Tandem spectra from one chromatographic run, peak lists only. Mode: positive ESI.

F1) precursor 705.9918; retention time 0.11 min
499.9677 = 2
524.8467 = 3
598.7679 = 2
607.3761 = 3
622.0338 = 3
643.3434 = 2
643.6218 = 5
643.9019 = 2
644.0135 = 100
644.6404 = 2
644.8867 = 2
645.0114 = 10
645.0893 = 2

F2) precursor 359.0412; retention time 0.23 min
96.9202 = 1
132.0013 = 2
180.9011 = 1
199.9852 = 2
204.0215 = 4
222.8760 = 2
226.0034 = 2
232.8931 = 2
255.0291 = 4
257.0499 = 1
269.0466 = 17
270.0511 = 1
287.0616 = 4
297.0290 = 2
301.0342 = 5
313.0488 = 2
315.0511 = 2
359.0428 = 100

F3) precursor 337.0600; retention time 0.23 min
80.9462 = 4
90.9771 = 4
131.9993 = 4
138.0512 = 4
156.8790 = 3
158.9233 = 3
164.0260 = 3
172.9839 = 3
190.0075 = 3
203.0520 = 11
203.0758 = 11
204.0250 = 21
207.0244 = 4
221.0870 = 3
235.0612 = 3
278.8944 = 4
279.0540 = 10
337.0589 = 100

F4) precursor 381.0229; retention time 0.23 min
80.9464 = 14
82.9438 = 7
114.8930 = 5
134.0168 = 5
164.9320 = 5
198.8587 = 10
199.9887 = 4
203.0497 = 100
204.0559 = 5
206.8658 = 3
207.0134 = 5
214.8885 = 5
221.0525 = 3
248.0348 = 4
255.0307 = 4
320.8848 = 4
337.0396 = 10
381.0216 = 43

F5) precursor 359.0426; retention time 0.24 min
114.8919 = 2
132.0044 = 2
134.0155 = 2
138.0488 = 1
189.0622 = 1
199.9888 = 6
204.0247 = 3
243.0298 = 2
245.9200 = 1
255.0310 = 3
257.0492 = 2
269.0485 = 22
287.0552 = 4
301.0401 = 8
313.0353 = 3
315.0599 = 3
341.0322 = 2
359.0420 = 100

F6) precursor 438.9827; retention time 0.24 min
80.9464 = 14
191.0400 = 3
196.8664 = 4
199.9972 = 3
200.8629 = 5
207.0105 = 6
208.8983 = 4
225.0340 = 4
256.8106 = 5
258.8182 = 3
261.0080 = 3
280.8485 = 2
323.0248 = 3
381.0198 = 8
397.0055 = 3
399.0086 = 3
403.0062 = 100
404.0115 = 18

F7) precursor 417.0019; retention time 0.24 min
199.9654 = 2
199.9900 = 7
204.0243 = 3
226.0107 = 2
255.0288 = 3
269.0508 = 3
309.0491 = 2
323.0144 = 3
335.0172 = 2
337.0335 = 1
359.0435 = 16
360.0372 = 2
375.0032 = 3
380.9671 = 2
381.0252 = 100
382.0290 = 13
383.0192 = 2
399.0353 = 2

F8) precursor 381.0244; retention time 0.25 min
80.9475 = 13
82.9454 = 7
132.0035 = 3
164.9304 = 4
198.8608 = 4
199.9891 = 5
202.0667 = 3
203.0518 = 100
203.9662 = 3
206.8980 = 3
221.0570 = 3
243.0320 = 5
255.0350 = 3
268.0325 = 3
295.0287 = 3
336.9893 = 3
337.0332 = 6
381.0233 = 26

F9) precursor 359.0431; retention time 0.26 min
132.0012 = 2
134.0176 = 2
146.0180 = 1
160.0332 = 1
178.0018 = 1
199.9202 = 1
199.9915 = 6
204.0240 = 7
255.0315 = 4
269.0481 = 19
270.0513 = 3
273.0468 = 1
283.0287 = 1
287.0585 = 4
301.0395 = 5
315.0539 = 4
323.0182 = 1
359.0432 = 100

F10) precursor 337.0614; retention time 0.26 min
96.9233 = 1
132.0034 = 3
138.0515 = 3
146.0151 = 2
160.0317 = 2
162.0492 = 1
164.9294 = 1
178.0088 = 2
203.0523 = 2
203.0771 = 5
204.0253 = 14
217.0545 = 1
233.0489 = 2
247.0667 = 4
265.0633 = 1
279.0569 = 13
293.0735 = 1
337.0614 = 100

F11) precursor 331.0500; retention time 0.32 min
128.0008 = 4
152.0395 = 3
185.8946 = 3
201.0514 = 3
203.0525 = 8
207.0456 = 4
216.2160 = 4
217.0866 = 5
225.0271 = 6
225.0530 = 14
243.0663 = 16
245.0359 = 4
251.0317 = 4
261.0692 = 3
269.0428 = 6
287.0529 = 15
305.0696 = 12
331.0513 = 100

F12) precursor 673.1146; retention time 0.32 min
182.0417 = 4
203.0572 = 3
204.0281 = 2
207.8517 = 3
219.0271 = 3
315.0787 = 49
316.0814 = 7
323.0229 = 3
337.0607 = 59
338.0603 = 7
359.0388 = 6
375.0051 = 5
376.0145 = 3
381.0243 = 43
382.0237 = 5
396.9967 = 3
460.9715 = 3
673.1141 = 100

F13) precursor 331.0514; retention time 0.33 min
181.0659 = 7
182.0050 = 6
198.0076 = 4
203.0515 = 4
224.9937 = 4
225.0559 = 11
226.0736 = 4
243.0650 = 22
258.0243 = 4
258.9875 = 4
261.0822 = 4
269.0439 = 10
279.0873 = 6
287.0542 = 22
303.0462 = 4
305.0659 = 19
306.0582 = 5
331.0531 = 100

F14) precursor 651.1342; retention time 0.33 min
262.0431 = 1
269.0456 = 5
287.0150 = 1
309.1401 = 1
315.0187 = 1
315.0798 = 100
316.0835 = 15
317.0763 = 2
337.0567 = 6
338.0651 = 1
341.0341 = 2
356.0264 = 1
359.0442 = 53
360.0470 = 11
361.0463 = 3
381.0261 = 2
472.9852 = 1
651.1341 = 21

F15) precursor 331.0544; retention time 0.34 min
105.0614 = 3
162.0534 = 3
164.0302 = 3
169.0339 = 4
174.0310 = 3
203.0541 = 6
207.0450 = 5
208.0476 = 3
225.0517 = 4
226.0632 = 4
227.0240 = 3
243.0712 = 5
248.0633 = 4
261.0728 = 4
287.0551 = 11
305.0684 = 26
306.0706 = 4
331.0509 = 100

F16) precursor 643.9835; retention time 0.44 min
203.0570 = 20
251.0328 = 20
269.0518 = 20
309.0266 = 22
315.0835 = 34
331.0532 = 38
353.0263 = 100
354.0616 = 20
381.0192 = 25
403.0073 = 20
418.9748 = 25
462.1468 = 22
472.0077 = 21
476.9297 = 35
479.4745 = 27
570.8690 = 20
601.0598 = 23
610.0176 = 25

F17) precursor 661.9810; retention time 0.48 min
169.0207 = 11
203.0536 = 13
288.0826 = 10
293.0977 = 8
315.0854 = 32
316.0800 = 17
342.0973 = 11
369.0015 = 11
401.2556 = 11
462.9745 = 10
482.5387 = 11
528.0450 = 9
528.9656 = 9
571.9651 = 9
574.9187 = 9
622.0309 = 49
659.9258 = 19
659.9856 = 100

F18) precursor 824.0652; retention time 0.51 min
203.0489 = 14
204.0622 = 16
315.0813 = 15
353.0402 = 11
359.1118 = 8
403.0048 = 6
406.8987 = 6
495.9769 = 6
538.8922 = 10
546.9382 = 9
638.9308 = 7
644.0049 = 100
645.0284 = 14
661.0826 = 9
667.1218 = 6
679.1299 = 8
683.5232 = 8
732.9978 = 7

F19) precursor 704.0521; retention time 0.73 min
209.9640 = 5
302.0523 = 5
518.7998 = 8
523.9640 = 5
525.9370 = 7
540.9894 = 6
605.8320 = 4
623.0184 = 8
623.7498 = 4
643.8800 = 9
644.0101 = 100
644.6731 = 6
645.0195 = 21
683.8115 = 8

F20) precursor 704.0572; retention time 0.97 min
83.0192 = 3
157.0237 = 3
163.0328 = 3
167.0289 = 4
294.9788 = 4
296.9356 = 3
486.9834 = 3
512.7991 = 3
515.0890 = 2
569.9067 = 3
594.6878 = 3
602.0431 = 3
643.9441 = 3
644.0125 = 100
644.4745 = 3
645.0097 = 11
645.0350 = 12
646.0045 = 4

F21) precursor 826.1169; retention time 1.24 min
188.0730 = 20
203.0515 = 13
205.0997 = 25
206.0915 = 8
209.0806 = 6
309.6852 = 5
432.9156 = 9
438.9736 = 7
622.0291 = 100
623.0380 = 18
624.0461 = 7
643.9920 = 5
659.1395 = 5
718.9694 = 8
726.9626 = 7
738.7747 = 5
749.8747 = 7
784.8025 = 8

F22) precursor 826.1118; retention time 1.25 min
135.0009 = 5
188.0658 = 16
200.8600 = 5
205.0980 = 37
206.0983 = 7
207.1103 = 5
254.9263 = 5
450.8791 = 4
490.0186 = 5
543.4794 = 4
558.0110 = 4
621.9134 = 7
622.0290 = 100
623.0344 = 7
624.0337 = 6
644.0187 = 9
663.8822 = 4
699.0044 = 5

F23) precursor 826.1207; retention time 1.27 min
118.0665 = 3
146.0577 = 2
187.8640 = 2
188.0708 = 17
205.0950 = 24
207.1021 = 4
227.0825 = 2
431.8829 = 3
462.9805 = 2
539.9993 = 7
622.0309 = 100
622.6481 = 2
623.0301 = 24
624.9474 = 3
644.0272 = 7
645.0122 = 4
695.1727 = 2
717.2050 = 2

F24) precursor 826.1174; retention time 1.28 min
165.0225 = 2
188.0690 = 12
189.0739 = 2
205.0970 = 19
206.0996 = 4
249.0610 = 4
415.9361 = 2
540.0103 = 2
621.9010 = 3
622.0286 = 100
622.9451 = 2
623.0403 = 6
624.0397 = 7
644.0114 = 3
645.0284 = 3
669.0797 = 3
712.2636 = 2
719.2142 = 2

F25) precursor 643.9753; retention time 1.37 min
227.0847 = 100
249.0625 = 31
336.0662 = 56
447.1452 = 46
467.0062 = 44
495.0292 = 45
523.8406 = 51
537.0849 = 39
540.0011 = 34
573.0681 = 35
600.1289 = 24
608.0629 = 30
634.1655 = 28

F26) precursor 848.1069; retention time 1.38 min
205.0954 = 6
227.0799 = 100
228.0857 = 16
229.0777 = 10
249.0558 = 14
250.0656 = 8
430.0941 = 10
540.0479 = 13
579.6498 = 13
637.1492 = 7
644.0101 = 59
677.9972 = 10
694.6917 = 8
695.9758 = 9
771.6169 = 11
804.1216 = 6
829.0673 = 10
843.2242 = 6

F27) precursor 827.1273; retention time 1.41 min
132.0823 = 1
146.0590 = 2
188.0700 = 13
189.0648 = 1
205.0964 = 32
206.0950 = 2
227.0836 = 1
249.0603 = 2
393.9624 = 2
539.9987 = 2
558.0135 = 2
617.5904 = 1
621.9609 = 3
622.0290 = 100
622.1895 = 1
623.0286 = 14
624.0347 = 3
644.0228 = 1

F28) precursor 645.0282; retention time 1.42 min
250.0644 = 47
265.0273 = 55
339.1064 = 63
447.1205 = 42
453.0178 = 50
487.8938 = 82
528.9727 = 100
581.0752 = 47
603.0407 = 58
631.7070 = 42

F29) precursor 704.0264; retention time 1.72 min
175.0288 = 6
214.9880 = 4
363.8139 = 2
397.0548 = 3
400.0291 = 4
412.8741 = 3
462.8169 = 3
573.1317 = 4
580.8956 = 4
585.1357 = 3
634.9688 = 2
637.1532 = 3
637.8022 = 3
644.0126 = 100
645.0066 = 17
645.9909 = 2
651.4982 = 3
684.8883 = 4

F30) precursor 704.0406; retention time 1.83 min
83.0622 = 4
364.8582 = 3
376.8746 = 2
398.8361 = 3
495.8509 = 2
500.9986 = 4
524.8467 = 3
546.0922 = 2
562.4076 = 3
596.8156 = 3
611.5345 = 2
623.0296 = 4
636.8323 = 5
643.9127 = 2
644.0154 = 100
645.0163 = 14
663.0292 = 4
689.4464 = 3

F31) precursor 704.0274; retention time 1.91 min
157.0267 = 6
162.0484 = 4
298.9195 = 5
400.0609 = 5
476.8899 = 5
497.9813 = 4
544.8044 = 6
565.9459 = 4
580.2120 = 7
584.8929 = 5
586.9155 = 5
592.9457 = 7
600.9028 = 6
643.9133 = 5
643.9515 = 4
644.0134 = 100
645.0177 = 29
658.9163 = 4

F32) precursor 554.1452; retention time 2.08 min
136.0723 = 5
150.0548 = 5
152.0638 = 5
168.0946 = 9
184.0958 = 19
185.0976 = 5
195.0241 = 12
196.0365 = 14
214.0525 = 100
223.0739 = 5
341.2365 = 5
354.0320 = 5
419.9132 = 5
425.0015 = 6
460.9617 = 7
463.3935 = 6
513.0273 = 7
550.9854 = 8

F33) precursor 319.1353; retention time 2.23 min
111.9768 = 5
122.0223 = 8
126.0547 = 8
136.9864 = 9
176.0069 = 7
194.0926 = 7
215.0742 = 9
245.0697 = 6
250.8961 = 8
258.1799 = 10
261.1249 = 8
276.0187 = 4
297.0523 = 20
315.0626 = 15
317.1190 = 8
317.2025 = 13
319.1331 = 100

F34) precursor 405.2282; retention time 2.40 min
86.0951 = 68
115.1307 = 12
130.0679 = 11
140.0650 = 12
157.0556 = 13
158.0886 = 17
175.1122 = 11
176.1197 = 19
183.1078 = 12
256.0907 = 16
256.1726 = 14
271.1672 = 13
288.2050 = 100
345.0950 = 11
380.2406 = 12
395.2171 = 19
398.2265 = 13
401.2909 = 21

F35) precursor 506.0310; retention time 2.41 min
129.1045 = 19
131.0747 = 17
159.0903 = 19
160.0932 = 18
173.1244 = 24
180.0802 = 23
360.0286 = 24
384.2627 = 30
401.2994 = 25
406.9090 = 22
457.1472 = 23
459.2468 = 50
479.7722 = 22
481.2708 = 22
488.3178 = 23
502.2815 = 21
504.2708 = 22
506.0315 = 100

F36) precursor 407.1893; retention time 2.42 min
86.0940 = 25
110.0737 = 7
116.0701 = 16
120.0799 = 7
140.0696 = 6
148.0774 = 7
159.0910 = 20
174.1294 = 7
175.1178 = 10
200.0940 = 8
209.0804 = 6
269.0844 = 6
288.2018 = 39
331.9564 = 9
363.1801 = 6
364.1079 = 7
401.2744 = 9
407.1912 = 100

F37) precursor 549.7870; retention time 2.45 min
110.0709 = 25
130.0599 = 6
159.0918 = 9
165.0798 = 5
175.1156 = 13
197.0157 = 6
235.9815 = 6
296.1520 = 15
297.1612 = 8
298.1213 = 5
306.1070 = 7
320.1799 = 5
324.1427 = 9
341.1777 = 5
401.1975 = 5
454.1967 = 6
538.2681 = 5
549.7870 = 100

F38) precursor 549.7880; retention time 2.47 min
110.0709 = 23
158.0903 = 6
159.0874 = 10
165.0731 = 12
169.0810 = 7
175.1181 = 10
223.0775 = 7
239.8683 = 7
284.1368 = 7
288.1247 = 6
296.1461 = 9
297.1488 = 18
314.9906 = 17
324.1416 = 27
414.9551 = 6
481.7757 = 6
542.9715 = 7
549.7894 = 100

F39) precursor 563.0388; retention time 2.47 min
179.0477 = 9
248.0443 = 6
273.0281 = 7
274.0327 = 9
293.0151 = 100
294.0180 = 17
294.7000 = 6
328.1321 = 6
342.0600 = 6
387.9965 = 7
392.9604 = 6
393.9753 = 8
421.4743 = 7
447.6820 = 9
448.9497 = 5
505.8501 = 10
535.1664 = 6
547.9422 = 7

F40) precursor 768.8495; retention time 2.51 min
159.0755 = 18
167.1153 = 9
187.0748 = 12
256.0914 = 15
339.1267 = 7
410.1320 = 9
445.2471 = 8
515.4448 = 7
574.2873 = 20
577.2224 = 8
622.0181 = 8
623.8272 = 8
645.3301 = 10
664.9600 = 13
676.3159 = 26
758.4200 = 19
766.5629 = 9
768.8546 = 100

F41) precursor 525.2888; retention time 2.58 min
175.0316 = 6
226.9545 = 4
236.9840 = 7
311.9778 = 5
334.8799 = 4
341.1460 = 7
386.9909 = 6
421.0303 = 7
425.1096 = 5
426.9363 = 5
433.0553 = 6
441.5174 = 7
466.9546 = 10
474.9593 = 7
509.2090 = 5
522.0869 = 4
525.2923 = 100

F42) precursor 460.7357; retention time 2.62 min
165.1094 = 10
188.0710 = 14
197.0914 = 10
263.1407 = 100
264.1422 = 10
307.1627 = 11
308.1673 = 10
320.1401 = 10
320.6740 = 25
350.1766 = 23
351.0963 = 14
367.2115 = 11
369.1938 = 11
378.7083 = 22
406.2140 = 10
424.2346 = 12
451.7314 = 14
460.7372 = 19

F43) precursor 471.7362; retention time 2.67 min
86.0956 = 100
132.0998 = 45
133.1075 = 12
228.0918 = 8
245.1852 = 9
262.8745 = 9
294.1663 = 9
296.1494 = 17
306.1222 = 8
324.1424 = 12
325.1432 = 11
334.2308 = 8
349.1545 = 15
406.1973 = 12
435.1726 = 14
441.1742 = 9
453.1862 = 9
456.1719 = 8

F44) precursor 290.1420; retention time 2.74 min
121.0244 = 7
139.0190 = 5
143.0995 = 11
149.0920 = 6
160.0620 = 10
168.1280 = 10
186.1501 = 11
187.1547 = 5
191.0870 = 6
210.0452 = 6
226.1301 = 15
227.1177 = 5
237.0977 = 9
238.8687 = 6
243.1480 = 9
252.0299 = 5
272.1432 = 7
290.1421 = 100

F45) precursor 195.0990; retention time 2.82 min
110.9730 = 6
133.9674 = 11
135.0405 = 18
152.9305 = 6
168.1003 = 9
169.0844 = 11
173.0695 = 10
179.1461 = 6
195.0986 = 100

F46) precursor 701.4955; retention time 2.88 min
162.0476 = 7
186.0759 = 7
354.1139 = 7
375.0388 = 7
419.0084 = 7
513.9273 = 5
544.1645 = 6
577.7383 = 5
594.8034 = 6
608.8902 = 5
625.0047 = 6
640.1921 = 7
640.9534 = 5
643.9397 = 8
644.0109 = 100
652.9519 = 6
699.2836 = 7
701.4988 = 52

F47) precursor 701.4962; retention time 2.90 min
295.3628 = 6
308.9759 = 7
347.1783 = 7
385.9664 = 5
520.0959 = 6
528.8724 = 6
546.9276 = 7
558.2802 = 6
588.0710 = 5
629.0432 = 7
640.3497 = 5
640.9998 = 7
643.9492 = 16
644.0135 = 100
645.0179 = 12
671.8933 = 8
698.3290 = 5
701.4952 = 24

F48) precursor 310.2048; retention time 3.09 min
80.9466 = 6
85.0281 = 38
111.0442 = 6
121.0985 = 3
149.0400 = 6
149.1016 = 6
162.0366 = 5
187.1179 = 8
207.0357 = 7
216.1380 = 9
247.0572 = 6
250.1508 = 4
265.0798 = 5
267.0922 = 5
272.8763 = 4
307.9669 = 5
308.2206 = 5
310.2019 = 100

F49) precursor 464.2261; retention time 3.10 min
135.0034 = 21
160.0757 = 20
203.0701 = 31
286.1365 = 20
287.1220 = 17
288.1620 = 47
289.1486 = 33
297.1203 = 100
305.1628 = 24
331.1467 = 20
342.9867 = 24
348.8737 = 22
375.1702 = 30
386.1781 = 23
393.2299 = 20
403.0511 = 21
423.1144 = 21
429.2512 = 17

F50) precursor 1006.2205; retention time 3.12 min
310.8689 = 10
584.9436 = 9
622.0339 = 10
642.9037 = 10
643.8424 = 10
643.9343 = 16
644.0098 = 100
645.0275 = 20
645.1531 = 9
653.7699 = 12
691.5345 = 11
731.0976 = 11
777.9083 = 12
801.0679 = 12
880.1824 = 10
895.5210 = 12
938.0479 = 10
970.3164 = 9

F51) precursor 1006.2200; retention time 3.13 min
226.9509 = 6
233.1234 = 12
267.1577 = 6
385.2112 = 8
403.2048 = 10
621.3141 = 7
643.6979 = 6
644.0168 = 100
645.0123 = 25
692.1404 = 6
755.8122 = 6
755.9691 = 7
762.1030 = 6
843.0159 = 10
876.7657 = 8
905.7797 = 7
941.1012 = 8
1001.7538 = 6

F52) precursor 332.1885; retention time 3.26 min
80.9358 = 7
163.0539 = 7
173.1303 = 9
211.1577 = 9
225.1354 = 8
241.1327 = 6
268.1696 = 17
274.1045 = 13
274.9158 = 7
286.1822 = 14
287.1799 = 10
293.1236 = 10
297.1474 = 8
306.9779 = 7
314.1756 = 17
317.1725 = 9
319.8718 = 10
332.1896 = 100

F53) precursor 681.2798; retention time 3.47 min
150.0566 = 7
293.2861 = 8
299.1390 = 100
300.1393 = 25
310.9054 = 8
316.1397 = 10
349.0660 = 6
379.6647 = 7
402.1095 = 6
420.1566 = 9
445.1774 = 8
505.0384 = 6
513.2058 = 6
623.0976 = 9
649.2512 = 21
650.2643 = 19
652.2749 = 7
673.3313 = 7

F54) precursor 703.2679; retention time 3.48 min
154.9653 = 10
164.0763 = 9
178.9069 = 12
247.1719 = 9
255.1244 = 9
279.1566 = 10
299.1489 = 11
310.2769 = 9
315.0667 = 9
320.2874 = 10
387.2028 = 10
405.9829 = 10
586.1812 = 9
618.8941 = 9
624.7204 = 10
644.0136 = 100
645.0294 = 21
703.2732 = 32

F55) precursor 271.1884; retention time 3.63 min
121.1028 = 4
192.0461 = 5
211.1646 = 3
213.0725 = 3
224.1337 = 5
224.9347 = 5
253.1714 = 3
255.1578 = 13
264.9947 = 5
266.2846 = 3
269.0886 = 4
271.1876 = 100

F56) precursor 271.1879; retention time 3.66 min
88.0760 = 13
143.0442 = 16
150.9348 = 9
189.1566 = 12
195.1402 = 16
223.9453 = 12
242.9186 = 9
247.0808 = 13
251.1616 = 11
252.2067 = 9
253.1804 = 12
256.2627 = 11
271.1867 = 100

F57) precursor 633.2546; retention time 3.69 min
187.0856 = 5
189.0996 = 4
226.1161 = 4
239.2099 = 4
251.8232 = 4
255.1094 = 4
270.8651 = 4
299.1397 = 26
300.1450 = 5
301.1083 = 3
408.8688 = 4
427.1509 = 9
428.1476 = 3
430.1618 = 4
440.2759 = 3
442.2918 = 3
515.2287 = 6
633.2581 = 100

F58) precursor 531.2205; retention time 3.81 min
187.1128 = 4
199.0221 = 9
218.0423 = 6
263.1577 = 5
297.0271 = 5
309.1857 = 5
352.1907 = 5
353.2050 = 17
354.2076 = 7
355.1864 = 24
356.1904 = 5
373.1874 = 6
436.9269 = 5
471.0100 = 4
485.2227 = 4
500.5974 = 4
529.2560 = 16
531.2255 = 100

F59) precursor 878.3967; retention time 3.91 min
234.8279 = 2
260.1887 = 2
308.0311 = 4
308.1245 = 100
309.1289 = 16
310.1257 = 3
317.6769 = 3
326.1362 = 7
346.9347 = 2
476.1904 = 3
500.2967 = 2
515.3197 = 2
591.7780 = 2
593.2626 = 30
594.2739 = 4
595.2695 = 3
789.2623 = 2
826.8990 = 2

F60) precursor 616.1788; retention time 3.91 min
118.9872 = 7
184.1243 = 7
186.9641 = 6
190.9722 = 8
206.0431 = 8
224.9760 = 7
274.8915 = 7
286.1386 = 10
299.2353 = 8
387.9889 = 8
477.9990 = 9
498.1534 = 7
540.0099 = 10
558.1685 = 10
588.5933 = 7
614.1908 = 8
614.4149 = 7
616.1774 = 100

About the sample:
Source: Homo sapiens
Acquired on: maXis
Study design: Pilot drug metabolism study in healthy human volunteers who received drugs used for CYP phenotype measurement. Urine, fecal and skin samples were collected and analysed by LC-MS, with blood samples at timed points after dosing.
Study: DrugMetabolism
